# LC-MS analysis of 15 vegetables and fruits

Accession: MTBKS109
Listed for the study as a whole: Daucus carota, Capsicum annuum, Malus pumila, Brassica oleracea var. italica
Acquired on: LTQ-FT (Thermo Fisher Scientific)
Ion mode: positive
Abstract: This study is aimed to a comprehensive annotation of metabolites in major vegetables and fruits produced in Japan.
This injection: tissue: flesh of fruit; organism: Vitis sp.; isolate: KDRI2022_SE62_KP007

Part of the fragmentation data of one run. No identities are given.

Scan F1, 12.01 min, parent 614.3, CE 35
# tall (over 25%)
515.8
# medium (5 to 25%)
494.6, 516.6, 418.0, 481.0, 307.4
# short (up to 5%)
312.1, 390.9, 511.0, 305.2

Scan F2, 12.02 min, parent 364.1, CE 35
# tall (over 25%)
103.9
# medium (5 to 25%)
346.3, 212.0, 232.2, 246.2, 328.1, 275.3, 223.0, 119.9
# short (up to 5%)
318.9, 273.0, 345.3, 305.1

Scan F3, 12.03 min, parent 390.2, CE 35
# tall (over 25%)
120.0
# medium (5 to 25%)
344.0, 372.6
# short (up to 5%)
253.2, 348.7, 361.7, 371.7, 245.1

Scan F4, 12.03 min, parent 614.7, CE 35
# tall (over 25%)
515.6, 516.5, 597.4, 307.4, 495.0, 371.6, 517.2, 511.0
# medium (5 to 25%)
374.2, 495.6, 493.8, 410.4, 261.1, 354.1, 475.4, 434.3, 512.3, 570.1, 305.1, 487.3, 322.2, 483.1, 313.2, 308.6, 385.0
# short (up to 5%)
468.1, 204.2, 306.1, 452.9

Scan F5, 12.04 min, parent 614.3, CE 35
# tall (over 25%)
515.8
# medium (5 to 25%)
495.0, 510.7, 307.4, 480.9, 516.9, 455.9, 355.0, 481.9, 596.3, 296.1
# short (up to 5%)
304.2, 236.4, 418.3, 338.0, 191.9, 569.1, 498.0, 308.5

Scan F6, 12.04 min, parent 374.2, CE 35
# tall (over 25%)
356.0, 356.9, 339.0, 259.0, 275.9, 134.0, 328.1, 344.0, 287.3, 338.0, 345.8
# medium (5 to 25%)
329.9, 276.8, 314.3, 240.9, 307.7, 193.9, 249.7, 326.0, 257.1, 125.9, 277.6, 267.5, 354.1
# short (up to 5%)
212.0, 148.0

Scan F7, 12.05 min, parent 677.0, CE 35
# tall (over 25%)
578.8, 407.3
# medium (5 to 25%)
574.0, 659.4, 641.3, 586.4, 236.1, 544.4, 616.2, 352.1, 557.8, 515.5, 560.9, 247.1, 581.4, 514.0
# short (up to 5%)
601.0, 480.8

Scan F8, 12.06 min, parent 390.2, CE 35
# tall (over 25%)
119.9
# medium (5 to 25%)
372.0
# short (up to 5%)
253.0

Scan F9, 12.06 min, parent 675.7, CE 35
# tall (over 25%)
576.9
# medium (5 to 25%)
495.0, 479.0, 577.7, 435.0, 514.8, 640.0, 540.1, 559.3, 585.9, 351.4, 639.2, 315.0, 254.1, 656.9, 622.5, 615.2, 337.4
# short (up to 5%)
555.5, 382.1, 513.1, 385.0, 573.0, 494.1

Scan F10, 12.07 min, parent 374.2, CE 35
# tall (over 25%)
276.0, 328.1, 321.1, 162.7, 338.0, 356.2, 277.1, 333.0, 330.1, 266.9, 357.0
# medium (5 to 25%)
294.6, 134.0, 355.5, 242.2, 353.8, 284.3, 307.8, 315.1, 144.8, 303.0, 268.2, 335.0, 314.1, 271.2, 259.0, 319.6, 344.1, 141.0, 230.3, 338.6, 339.6, 287.0
# short (up to 5%)
211.6

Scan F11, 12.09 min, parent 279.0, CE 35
# tall (over 25%)
260.9

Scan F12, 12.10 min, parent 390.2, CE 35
# tall (over 25%)
119.9
# medium (5 to 25%)
372.0, 252.9, 348.9
# short (up to 5%)
344.0, 255.2, 296.0

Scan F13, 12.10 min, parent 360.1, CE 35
# tall (over 25%)
253.0, 342.0, 120.0, 324.9
# medium (5 to 25%)
270.9
# short (up to 5%)
343.0, 262.0

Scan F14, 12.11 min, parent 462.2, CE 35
# tall (over 25%)
325.0, 162.9, 193.0, 270.9, 209.0, 444.0, 206.9, 299.1, 299.9, 194.0, 364.0, 306.3, 400.3
# medium (5 to 25%)
365.1, 281.0, 445.0, 208.1, 179.0, 340.2, 425.9, 224.9, 321.0, 211.7, 307.0, 226.8, 415.3, 357.9, 418.0, 305.7, 347.2, 359.2, 406.5, 145.1, 182.8, 354.6, 342.4

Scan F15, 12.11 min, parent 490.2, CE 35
# tall (over 25%)
148.0
# medium (5 to 25%)
392.0, 472.1, 268.4, 240.2
# short (up to 5%)
375.2, 321.4, 387.9, 324.7

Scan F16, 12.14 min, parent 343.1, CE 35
# tall (over 25%)
324.9
# medium (5 to 25%)
289.0
# short (up to 5%)
253.1, 162.9

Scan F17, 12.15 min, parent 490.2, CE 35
# tall (over 25%)
147.9
# medium (5 to 25%)
240.4, 472.0
# short (up to 5%)
296.6, 163.0, 343.0

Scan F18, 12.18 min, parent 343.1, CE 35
# tall (over 25%)
324.9
# short (up to 5%)
288.9, 162.9

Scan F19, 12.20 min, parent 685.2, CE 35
# tall (over 25%)
486.3, 325.1, 342.7, 487.0, 666.9, 488.2, 499.4
# medium (5 to 25%)
300.8, 648.9, 639.8, 558.3, 428.5, 505.1, 415.0, 354.9, 586.6, 256.2, 667.5, 504.4, 522.5, 359.0, 668.3

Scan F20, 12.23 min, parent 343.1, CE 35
# tall (over 25%)
324.9
# medium (5 to 25%)
288.8

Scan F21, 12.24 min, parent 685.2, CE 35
# tall (over 25%)
666.6, 324.9, 487.1, 649.0, 504.9
# medium (5 to 25%)
288.7, 555.9, 639.5, 353.9, 396.1, 270.9, 572.2, 358.6, 287.2, 648.2, 283.5, 411.3, 348.6, 265.3, 432.5, 599.5, 310.3
# short (up to 5%)
325.9, 485.8

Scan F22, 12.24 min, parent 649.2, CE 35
# tall (over 25%)
325.1, 486.8
# medium (5 to 25%)
324.5, 289.0, 613.0, 270.9, 450.8

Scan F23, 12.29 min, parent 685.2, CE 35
# tall (over 25%)
666.8, 486.1
# medium (5 to 25%)
325.1, 343.1, 505.1, 487.0, 315.1, 461.6, 641.4, 324.4, 596.1, 656.3, 309.4, 649.1, 579.3, 359.7
# short (up to 5%)
533.6, 403.4, 312.9, 304.3, 257.3, 541.5, 668.7, 598.6, 371.3, 418.6

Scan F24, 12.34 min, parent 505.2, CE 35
# tall (over 25%)
486.9, 325.0
# medium (5 to 25%)
343.0, 335.6, 197.2, 469.4, 388.9, 268.7, 313.0, 487.5, 336.5, 307.4, 420.4, 395.1, 306.7

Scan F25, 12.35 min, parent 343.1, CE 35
# tall (over 25%)
325.0
# medium (5 to 25%)
326.0
# short (up to 5%)
271.9, 162.8

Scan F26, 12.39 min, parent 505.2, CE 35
# tall (over 25%)
325.2, 486.9, 487.6, 307.3, 282.4, 324.5, 313.4
# medium (5 to 25%)
326.1, 239.1, 254.4, 253.4, 322.1, 335.2, 209.5, 268.4, 197.0, 311.3, 342.9, 256.5, 270.7, 370.9
# short (up to 5%)
295.6

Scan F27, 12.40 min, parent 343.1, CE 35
# tall (over 25%)
325.9
# medium (5 to 25%)
248.5, 285.2, 327.1, 245.4, 290.7
# short (up to 5%)
284.0, 184.2

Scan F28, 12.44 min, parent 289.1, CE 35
# tall (over 25%)
271.1, 253.0, 126.9
# medium (5 to 25%)
144.8, 223.1, 108.9, 211.0, 243.0, 240.9, 99.0, 235.0, 162.8, 198.9, 117.0, 96.8
# short (up to 5%)
229.1, 225.0, 186.9, 165.0, 216.9, 169.0, 261.2, 206.9, 280.0, 110.9

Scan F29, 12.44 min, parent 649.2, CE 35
# tall (over 25%)
324.9, 649.6, 370.0, 289.1, 578.5, 289.7, 271.2, 279.6
# medium (5 to 25%)
323.3, 621.7, 632.9, 222.7, 308.2, 259.2, 326.2, 383.4

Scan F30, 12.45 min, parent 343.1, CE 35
# tall (over 25%)
327.2, 270.1, 325.1
# medium (5 to 25%)
262.1, 271.1, 316.1, 282.3, 189.0, 343.3, 326.1, 181.8, 298.2, 268.1, 164.9, 302.2, 200.0, 162.7, 269.0, 278.4, 301.2, 203.7
# short (up to 5%)
314.3, 291.1, 192.0, 296.9

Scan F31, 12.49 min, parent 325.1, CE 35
# tall (over 25%)
290.9, 273.1, 290.3
# medium (5 to 25%)
288.9, 271.0, 309.0, 260.6, 162.9, 165.0, 255.0, 126.9, 146.9, 145.0, 258.9
# short (up to 5%)
164.0, 253.1

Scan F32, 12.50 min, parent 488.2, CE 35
# tall (over 25%)
325.9, 324.9, 289.9
# medium (5 to 25%)
272.0, 438.6, 459.2, 431.2, 451.8, 470.5, 289.1, 432.5, 163.0, 469.4, 371.2, 258.8, 429.4, 263.0, 253.9
# short (up to 5%)
327.1, 217.1, 222.8, 204.8

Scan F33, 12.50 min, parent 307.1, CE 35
# tall (over 25%)
288.9, 271.1, 279.2, 261.3, 253.1
# medium (5 to 25%)
242.9, 229.1, 146.9, 277.0, 163.0, 204.1, 203.1, 291.1, 218.0, 307.3, 205.3, 137.3, 240.9, 145.1, 201.2, 160.5
# short (up to 5%)
170.6, 180.4, 169.2

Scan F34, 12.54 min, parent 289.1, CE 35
# tall (over 25%)
271.0, 253.0, 126.8, 211.0
# medium (5 to 25%)
145.0, 223.1, 225.0, 198.9, 164.8, 243.1, 235.2, 116.9, 187.0, 151.0, 152.9, 196.9, 161.0, 229.1, 96.9, 108.8, 188.9, 162.8, 259.2, 180.9, 241.1, 98.8
# short (up to 5%)
217.0, 192.9, 260.9, 168.8, 207.1, 139.0, 195.2, 84.9, 137.0, 115.0

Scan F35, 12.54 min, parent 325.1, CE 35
# tall (over 25%)
291.0, 273.0
# medium (5 to 25%)
290.3, 288.9, 309.0, 260.9, 255.0, 162.9, 165.0, 270.9, 126.9, 144.8, 249.1
# short (up to 5%)
259.9, 258.9

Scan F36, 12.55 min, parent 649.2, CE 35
# tall (over 25%)
489.2, 325.1
# medium (5 to 25%)
326.5, 327.2
# short (up to 5%)
621.2, 289.9, 589.4, 288.5

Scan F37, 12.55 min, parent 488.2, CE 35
# tall (over 25%)
326.0, 325.0
# medium (5 to 25%)
289.9, 272.2, 327.1, 288.9, 259.4, 452.1, 431.3, 146.0, 375.3, 163.5, 217.1, 470.1, 254.1, 144.9, 205.0, 403.8
# short (up to 5%)
428.9, 217.8, 335.1

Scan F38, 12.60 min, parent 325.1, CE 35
# tall (over 25%)
291.0, 273.0
# medium (5 to 25%)
290.4, 288.9, 309.1, 260.8, 271.0, 162.9, 127.0, 144.9, 165.0, 255.1, 258.8
# short (up to 5%)
253.0, 146.6, 259.9, 222.9

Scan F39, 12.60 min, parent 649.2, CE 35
# tall (over 25%)
489.3
# medium (5 to 25%)
325.1, 327.1, 621.3, 326.2, 243.2, 289.1, 344.6, 525.4, 316.1
# short (up to 5%)
349.5, 578.6, 363.2, 490.2

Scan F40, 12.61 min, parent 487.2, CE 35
# tall (over 25%)
326.0, 325.0
# medium (5 to 25%)
289.9, 271.7, 164.0, 289.0, 431.3, 470.2, 459.2, 271.0, 307.5, 429.4, 327.3, 376.1, 371.2
# short (up to 5%)
259.1, 385.3, 404.5, 452.5, 177.1, 222.6
